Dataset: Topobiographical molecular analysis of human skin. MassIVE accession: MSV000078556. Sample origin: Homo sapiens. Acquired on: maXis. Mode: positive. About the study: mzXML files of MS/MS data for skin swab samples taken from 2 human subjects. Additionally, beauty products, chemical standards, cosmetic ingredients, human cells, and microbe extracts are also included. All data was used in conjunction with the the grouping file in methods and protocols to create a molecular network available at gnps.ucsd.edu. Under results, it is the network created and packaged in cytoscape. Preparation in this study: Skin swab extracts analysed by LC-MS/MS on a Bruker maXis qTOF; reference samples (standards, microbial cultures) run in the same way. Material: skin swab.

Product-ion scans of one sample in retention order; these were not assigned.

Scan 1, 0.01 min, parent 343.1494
163.0745:100,105.0323:40,164.0782:13,186.9783:4

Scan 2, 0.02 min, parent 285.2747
285.2766:100,109.0999:8,103.0740:8,247.2403:8,
265.2524:8,106.9941:7,261.0412:7,190.0327:6,
213.9232:6,267.1606:6,269.2639:6,243.2234:6,
202.1897:6,229.2089:6,283.2673:6,159.1364:5,
221.0594:5,226.2178:5,113.0622:5,192.8799:5,
199.1677:5,241.9137:5

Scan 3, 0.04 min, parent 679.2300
365.1353:100,337.1037:43,366.1393:21,338.1069:17,
367.1422:5,339.1057:4

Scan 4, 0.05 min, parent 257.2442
257.2467:100,163.0748:18,195.1867:9,109.0978:7,
103.0771:7,139.1108:6,189.9915:6,211.1377:6,
255.2354:6,105.0328:6,117.0863:6,133.1015:6,
195.9217:6,215.1989:6,173.1403:6,237.1014:6,
239.1600:6,213.0052:5,219.0215:5,240.1357:5,
106.0317:5,107.0845:5,219.2093:5,239.1215:5

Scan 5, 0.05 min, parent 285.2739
285.2782:100,131.1044:10,283.2604:9,153.1297:8,
243.2295:8,193.1588:7,128.1145:7,237.1504:6,
109.0998:6,127.1464:6,159.0059:6,261.2371:6,
103.8545:6,111.0785:6,145.1234:6,187.1740:6,
283.0229:6,107.0845:5,111.1130:5,267.0856:5,
269.1300:5,283.1557:5,135.1137:5,146.9975:5,
167.9194:5,203.9461:5,227.1935:5,247.2429:5

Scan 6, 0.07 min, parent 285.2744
285.2781:100,265.2549:10,247.2410:7,163.1439:7,
215.1957:6,107.0845:5,157.1197:5,167.1414:4,
149.1328:4,224.9903:4,266.2659:4,156.0267:3,
153.1260:3,155.1414:3,240.1665:3,142.8927:3,
191.1772:3,199.9765:3,209.1865:3,219.0450:3,
131.1043:3,243.2301:3,248.2513:3,140.1162:3,
172.1476:3,225.1069:3,175.0132:3,213.1851:3

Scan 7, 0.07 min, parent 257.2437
257.2467:100,145.1186:9,103.0751:7,163.0791:7,
151.1483:6,121.1033:6,123.0418:6,109.0998:5,
135.1138:5,157.1238:5,209.0629:5,241.1781:5,
191.1415:5,175.0500:5,175.9798:5,187.1658:5,
193.1947:5,232.9387:5,149.1310:5,196.1016:5,
232.0468:5,245.0733:5,254.9388:5,255.0753:5,
235.0060:4,237.2211:4,219.2124:3

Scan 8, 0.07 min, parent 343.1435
163.0751:100,105.0325:42,164.0785:22,106.0366:7,
268.9670:4

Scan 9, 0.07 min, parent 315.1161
149.0592:100,105.0330:29,150.0652:14,280.0673:5,
127.1106:4,117.0046:4,193.9249:4

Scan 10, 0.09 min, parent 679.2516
365.1340:100,337.1047:79,366.1390:29,338.1095:8,
367.1429:6,243.0963:5,244.1017:5,653.0352:5,
640.5515:4

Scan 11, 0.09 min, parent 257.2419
139.1085:100,209.0597:77,117.0894:74,239.2354:74,
173.1523:69,97.1017:64,179.0001:64,105.0312:62,
135.1152:62,212.0314:62,109.0687:59,239.1376:59,
109.0999:56,111.1214:56,131.0043:56,163.1440:54,
233.0565:54,185.1504:51,201.1873:51,115.0793:49,
131.1067:49,202.9197:49,213.0082:49,219.1687:49

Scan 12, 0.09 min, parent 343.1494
163.0749:100,105.0330:62,164.0774:20,106.0361:7,
296.1013:4

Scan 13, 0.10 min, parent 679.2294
365.1341:100,337.1029:60,366.1375:16,338.1080:15,
367.1414:8,651.5471:4,424.0827:4,333.3479:4

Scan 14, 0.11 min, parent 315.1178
149.0595:100,105.0328:18,150.0622:13,151.0614:5,
106.0460:4,149.0317:4

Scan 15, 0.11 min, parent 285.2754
285.2773:100,247.2428:15,139.1108:11,201.1798:10,
200.1790:7,105.0697:7,109.0998:7,133.0992:7,
163.1515:7,197.0102:7,124.9723:7,143.1043:7,
255.0466:7,180.9462:6,283.2566:6,103.0761:6,
106.0317:6,171.1318:6,265.2563:6,249.2568:6,
199.2013:5,238.1280:5,283.1496:5,267.0633:4

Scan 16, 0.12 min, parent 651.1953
337.1041:100,338.1052:17,365.1372:14,394.9666:5,
337.8288:4,313.0982:4

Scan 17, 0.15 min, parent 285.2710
247.2417:100,135.1160:96,215.0265:96,243.2294:92,
265.2501:88,197.0158:85,267.1474:85,151.1507:81,
213.1880:81,223.2373:81,245.0841:81,283.2638:81,
92.0576:77,123.1097:77,139.1155:77,159.1087:77,
107.0825:73,229.2208:73,149.1312:58,283.1433:54

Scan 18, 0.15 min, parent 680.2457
365.1361:100,337.1028:44,366.1383:26,338.1078:15,
367.1404:5

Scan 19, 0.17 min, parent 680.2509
365.1342:100,337.1034:47,366.1373:32,338.1064:11,
243.1022:6,339.1010:5

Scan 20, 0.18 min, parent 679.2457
365.1349:100,337.1040:69,366.1368:28,338.1057:25,
367.1469:7,339.1128:7

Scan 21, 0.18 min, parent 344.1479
163.0751:100,105.0330:47,164.0786:15,106.0358:8,
165.0813:5,291.9930:4

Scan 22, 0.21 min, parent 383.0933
381.1088:100,333.2449:10,331.2104:9,295.1890:9,
232.9269:7,380.8944:6,295.9981:6,105.0337:6,
214.9174:5,334.2566:5,316.0299:5,219.9849:5,
262.0007:4

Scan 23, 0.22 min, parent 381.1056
381.1086:100,203.0506:15,277.0365:10,274.1255:9,
276.0800:7,172.9705:5,235.0572:5,290.1019:4,
336.0690:4,379.0392:4,252.0144:4,334.1365:4,
333.2492:4,236.0377:4,297.0123:4,221.0241:3,
236.0681:3,307.0599:3,309.9930:3,344.0135:3,
173.0751:3,276.1454:3,286.0953:3,323.0334:3,
334.0711:3,344.0781:3,351.0554:3,355.0433:3

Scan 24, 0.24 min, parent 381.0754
381.0780:100,203.0509:33,198.0852:11,110.0718:6,
252.0173:4,320.1096:4,309.0903:4,319.0898:4,
233.0640:4,289.1059:3,379.1992:3,379.1404:3,
121.0368:3,130.0503:3,251.1099:3,319.0399:3,
132.1171:3,175.1132:3,315.6752:3,158.0378:3,
214.0680:3,262.9946:3,157.0753:2,159.0759:2,
211.0743:2,253.1168:2,255.1198:2,260.0894:2

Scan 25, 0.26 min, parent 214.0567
214.0578:100,152.0297:13,110.0711:12,95.0594:5,
212.1253:5,212.0872:5,146.9951:4,195.0717:4,
113.0641:4,175.0013:4,114.0875:3,148.0746:3,
121.0409:3,196.0436:3,128.0200:3,156.0316:3,
169.0831:3,171.0537:3,191.0535:3,110.0446:3,
125.0790:3,132.9777:3,167.0497:3,167.0934:3,
167.1165:3,173.0394:3,178.0617:3,110.0989:3

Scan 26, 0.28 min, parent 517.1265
517.1312:100,176.1021:10,159.0769:8,178.0588:7,
265.1408:6,381.1084:4,365.1015:4,389.1408:3,
175.1213:3,456.1194:3,156.0729:2,214.0616:2,
352.0614:2,387.1489:2,515.1786:2,205.1048:2,
93.0503:2,373.1589:2,222.0596:2,386.1241:2,
114.1066:2,340.7133:2,364.1280:2,130.0870:1,
325.0263:1,338.0213:1,393.0842:1,116.0708:1

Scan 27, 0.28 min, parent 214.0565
214.0585:100,110.0710:15,195.0853:10,156.0743:7,
212.0860:7,209.0603:6,152.0313:5,167.1037:5,
178.0596:5,116.0681:5,122.0725:5,194.0911:5,
210.0673:4,95.0574:4,123.0682:4,144.0852:4,
185.0313:4,153.0977:4,155.0077:4,183.0490:4,
192.0551:4,166.0055:4,196.0988:4,198.0889:4,
209.0198:4,194.0052:4,100.9896:4,134.0321:4

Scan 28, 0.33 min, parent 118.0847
116.0702:100,118.0860:67,102.0545:31,103.0545:11,
116.0184:7

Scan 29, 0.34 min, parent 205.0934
188.0697:100,203.0508:26,130.0494:21,118.0625:18,
146.0586:16,189.0747:14,144.0799:10,115.0544:7,
142.0650:6,118.0845:6,143.0722:5,159.0886:5,
120.0543:4,203.1831:4

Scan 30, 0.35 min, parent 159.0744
159.0755:100,113.0702:53,114.0554:24,141.0932:18,
157.0798:12,115.0904:7,146.0638:6,97.0641:6,
116.9745:6,110.0707:6,156.0749:5,114.0724:5,
148.0310:5,114.0968:5,129.1382:5,130.0480:5,
157.0100:5,142.0929:5,99.0766:4,146.9927:4,
111.0715:4,121.9921:4,130.0730:4,136.9758:4,
139.0777:4,141.9579:3

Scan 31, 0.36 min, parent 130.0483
130.0495:100,112.0858:1,84.0416:1,111.0807:1,
102.0534:1,111.0459:1,117.0605:1,128.0177:1,
117.9117:1,102.9831:1,113.0578:1,127.0747:1,
99.0390:1,113.0218:1,123.9852:1,112.1106:1,
114.1066:1,128.1069:1

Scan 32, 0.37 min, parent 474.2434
132.1011:100,130.0480:61,163.0755:32,176.1010:17,
292.1064:17,134.0441:16,105.0341:15,164.0771:14,
343.1530:14,133.0625:14,131.0489:12,387.0881:12,
471.8724:11,163.0169:10,241.9907:10,351.0399:10,
126.9761:9,113.0451:8,244.0176:8,337.0679:8,
363.0951:8,160.0781:8,167.9940:8,190.0326:8,
198.0832:8,214.1004:8,312.9970:8,328.1413:8

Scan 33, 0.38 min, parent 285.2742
285.2759:100,103.0739:21,283.1109:12,270.1028:11,
152.0558:9,135.0293:9,163.1438:9,238.0560:8,
130.0474:8,239.1045:8,262.0408:8,269.1233:8,
125.0589:8,134.9866:8,144.1024:8,157.0847:8,
239.0688:8,263.0685:8,109.0997:7,158.0895:7,
164.0694:7,257.2375:7,267.2739:7,268.9994:7,
136.0767:7,182.1488:7,229.0882:7,106.0490:7

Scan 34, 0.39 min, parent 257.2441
130.0495:100,257.2459:41,163.0745:7,110.9516:7,
218.1043:7,206.0381:6,117.0862:5,223.1777:5,
239.1128:5,110.1030:5,131.0482:5,137.0572:5,
249.0746:5,113.0598:5,240.1940:5,105.0361:5,
105.0716:5,121.9890:5,133.0954:5,139.0708:5,
144.9605:5,155.0174:5,95.0864:4,107.0803:4,
220.1437:4,220.2127:4,240.0708:4,152.9919:4

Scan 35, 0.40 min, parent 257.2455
130.0496:100,257.2456:40,163.0728:18,103.0763:7,
160.0428:6,121.1031:6,155.9495:6,201.1870:6,
204.1277:6,183.0004:5,195.0659:5,204.0197:5,
231.0815:5,238.1769:5,197.1217:5,214.9709:5,
241.1161:5,246.0029:5,105.0268:5,157.0887:5,
171.1134:5,219.2059:5,237.2144:5,143.1065:5,
205.0319:5,239.1318:5

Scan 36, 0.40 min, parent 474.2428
132.1008:100,163.0748:46,130.0488:20,134.1044:14,
105.0343:13,182.0790:12,325.1159:12,337.1069:11,
343.1517:11,136.0744:9,164.0821:9,365.9796:9,
183.0891:9,207.9574:9,331.0067:9,346.0104:9,
133.1029:8,221.1141:8,469.8315:8,112.0853:8,
210.1046:8,295.0481:8,121.0386:7,174.9893:7,
313.1190:7,343.2092:7,439.3120:7,180.9915:7

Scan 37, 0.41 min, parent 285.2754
285.2777:100,152.0541:18,270.1075:14,110.1113:12,
191.9860:11,241.1377:11,254.1486:11,135.0326:10,
157.0887:10,132.1009:9,148.0720:9,192.1073:9,
283.1488:9,139.1076:9,166.0925:9,181.1572:9,
249.9539:9,105.0308:9,219.0860:9,283.1999:9,
121.1064:8,245.0620:8,248.2500:8,140.9669:8,
99.0547:7,157.0115:7,160.9924:7,169.1607:7

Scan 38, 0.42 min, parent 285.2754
285.2776:100,103.0750:8,195.1726:8,152.0549:8,
154.0856:5,187.1672:5,227.1094:5,251.1592:5,
159.0133:5,234.0832:5,283.1635:5,170.1577:5,
237.2206:5,124.0360:4,141.0897:4,198.1167:4,
199.1983:4,247.0455:4,125.1345:4,145.1209:4,
171.1316:4,183.1053:4,267.2633:4,270.1107:4,
141.1204:4,156.0729:4,247.2424:4,283.1346:4

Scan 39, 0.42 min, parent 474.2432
132.1017:100,163.0752:51,133.1036:20,337.0999:17,
105.0332:12,460.8681:10,277.1457:9,143.1065:9,
164.0735:9,327.1155:9,165.0743:9,353.1026:9,
217.9692:8,326.1238:8,364.1050:8,189.0881:8,
349.1240:8,472.7276:8,123.0417:7,193.1227:7,
343.1525:7,393.2534:7,453.3361:7,317.1531:7,
335.0668:7,130.0501:7,290.1612:7,427.1545:7

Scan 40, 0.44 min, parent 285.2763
285.2771:100,270.1066:26,103.0739:20,152.0561:17,
133.0992:11,191.1057:11,223.2431:11,125.1056:11,
146.0998:11,213.0921:11,229.2177:11,243.1364:11,
243.2268:11,96.0875:10,266.2544:10,274.6998:10,
283.1317:10,283.1584:10,102.9710:9,104.0755:9,
143.0733:9,187.1657:9,93.0714:9,139.1096:9,
156.0782:9,163.1261:9,199.1142:9,207.1355:9

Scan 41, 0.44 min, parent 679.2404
365.1344:100,337.1048:44,366.1367:25,338.1008:22,
165.8390:10,117.9959:9,340.0089:7,243.0744:7,
149.0632:6,150.0552:6,233.9799:6,249.9792:6,
460.0876:6,585.8291:6,160.9925:6,342.0907:6,
492.0314:6,231.9953:6,394.8993:6,339.1105:5,
527.4599:5

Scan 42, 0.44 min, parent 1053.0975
922.0079:100,923.0148:15,789.9783:13,550.4578:9,
694.1441:9,876.9601:9,827.7099:8,661.4445:8,
115.1005:8,262.8784:8,442.7652:8,716.0681:8,
825.0809:8,663.6604:7,453.1289:7,924.0329:7,
677.9861:6,790.9823:6

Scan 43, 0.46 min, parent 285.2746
285.2773:100,152.0554:14,103.0760:7,265.2542:7,
201.1872:6,283.1535:5,215.1975:5,270.1019:5,
283.2606:4,153.0690:4,262.9686:3,223.0530:3,
225.2209:3,271.1656:3,177.1632:3,195.0686:3,
197.2279:3,242.9535:3,245.0698:3,173.1476:3,
195.1733:3,197.1050:3,214.9886:3,256.8946:3,
261.0784:3,123.0414:3,182.0926:3,183.9888:3

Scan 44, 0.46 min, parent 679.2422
365.1339:100,337.1048:79,366.1357:14,338.1083:9,
365.0486:8,367.1418:7,243.0465:7,439.0998:7,
105.0309:6,363.1783:6,330.9599:6,380.9441:6,
435.0472:6,605.9154:6,612.9584:6,144.9773:6,
233.0654:6,173.0591:5,325.1373:5,337.6776:5,
388.1213:5

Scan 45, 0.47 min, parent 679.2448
365.1354:100,337.1037:75,366.1357:34,338.1089:22,
243.1054:6,547.9511:5,397.9988:5,272.1651:5,
166.0874:5,181.0959:5,205.0975:5,367.1476:5,
175.1183:5,273.9852:5,381.0061:5,149.0559:4,
294.9185:4,454.0985:4,502.0752:4,105.0329:4,
136.9897:4,203.0555:4,536.8479:4,590.6220:4,
159.0685:4,164.0746:4,239.2275:4,337.0569:4

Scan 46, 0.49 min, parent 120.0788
120.0801:100,103.0549:11,118.0858:7,102.0559:5,
93.0414:5,94.0637:4,118.0692:3,104.0563:3,
100.1122:3

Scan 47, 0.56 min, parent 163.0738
120.0808:100,163.0745:59,105.0336:23,103.0541:14,
149.0624:11,106.0352:9,123.0748:9,154.0413:6,
115.1538:6,106.9940:5,119.0704:5,144.0404:5,
147.0770:5,152.0441:5,93.0704:5,116.0709:5,
119.9497:5,107.0474:5,120.0564:4,127.0746:4,
131.0463:4,119.0456:4,149.0923:4

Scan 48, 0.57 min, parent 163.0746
120.0810:100,163.0746:53,105.0334:28,103.0526:22,
145.0873:9,149.0565:8,143.0708:5,118.0438:5,
129.0883:4,106.0705:4,117.1572:4,144.9964:4,
100.0724:4,131.0496:4,161.1009:4

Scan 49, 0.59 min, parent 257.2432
257.2467:100,238.2230:12,105.0329:9,163.0776:9,
180.0726:9,220.0789:9,122.0886:8,239.1361:8,
212.0486:8,248.0810:8,164.0796:7,246.9987:7,
239.0522:7,184.0562:7,237.2237:7,151.0431:6,
181.0450:6,187.1657:6,221.1863:6,255.2370:6,
197.0827:6,205.0405:6,241.1069:6,195.0962:5

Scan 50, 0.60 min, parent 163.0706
120.0803:100,105.0335:30,103.0535:15,89.0327:5,
131.0499:5,93.0714:5,118.0671:5,123.0814:5,
127.9996:4,149.0580:4,117.0561:4

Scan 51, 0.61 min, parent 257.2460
257.2467:100,117.0940:6,163.0740:6,239.1461:6,
186.9427:4,135.1148:4,159.1412:4,123.1144:4,
255.1544:4,99.0824:4,134.9866:4,157.1186:4,
186.0223:4,221.1922:4,115.9659:4,177.1499:4,
214.9010:4,226.1726:4,236.9359:4,248.0809:4,
105.0350:3,115.0386:3,121.1040:3,125.0963:3,
186.1579:3,197.1301:3,237.2311:3,103.0742:3
